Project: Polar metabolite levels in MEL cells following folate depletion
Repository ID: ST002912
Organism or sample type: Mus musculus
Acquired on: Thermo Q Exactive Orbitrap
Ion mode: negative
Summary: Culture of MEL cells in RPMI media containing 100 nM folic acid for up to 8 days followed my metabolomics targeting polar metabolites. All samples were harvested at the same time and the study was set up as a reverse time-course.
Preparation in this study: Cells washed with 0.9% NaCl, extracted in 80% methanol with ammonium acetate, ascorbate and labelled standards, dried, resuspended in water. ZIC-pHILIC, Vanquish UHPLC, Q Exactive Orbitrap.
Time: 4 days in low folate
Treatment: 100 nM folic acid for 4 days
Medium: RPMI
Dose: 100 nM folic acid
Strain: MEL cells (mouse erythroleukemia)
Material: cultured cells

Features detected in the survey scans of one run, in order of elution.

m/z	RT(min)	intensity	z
129.025	6.34	2.0e5	-
187.049	6.34	2.0e5	-
129.024	6.34	1.5e5	-
217.017	6.34	1.5e5	-
256.992	6.34	1.4e5	-
367.016	6.34	1.3e5	-
481.066	6.34	9.9e4	-
133.015	6.34	8.8e4	-
89.047	6.34	8.5e4	-
271.027	6.34	7.9e4	-
377.055	6.34	7.4e4	-
429.153	6.34	7.0e4	-
208.047	6.34	6.9e4	-
211.023	6.34	6.6e4	-
343.030	6.34	6.2e4	-
251.018	6.34	6.0e4	-
400.034	6.34	5.3e4	-
173.026	6.34	5.1e4	-
298.039	6.34	3.9e4	-
189.077	6.34	3.3e4	-
135.030	6.36	4.4e5	-
263.041	6.36	3.6e5	-
409.044	6.36	3.2e5	-
373.023	6.36	1.8e5	1
144.002	6.36	1.5e5	-
217.036	6.36	1.5e5	-
387.019	6.36	1.4e5	-
392.049	6.36	1.4e5	-
281.016	6.36	1.3e5	-
290.946	6.36	1.2e5	-
216.016	6.36	1.2e5	-
154.015	6.36	9.5e4	-
162.041	6.36	9.5e4	-
275.059	6.36	9.0e4	-
156.002	6.36	8.6e4	-
212.990	6.36	7.2e4	-
325.019	6.36	6.1e4	-
72.970	6.36	3.9e4	-
91.745	6.36	3.5e4	-
307.049	6.39	4.3e5	-
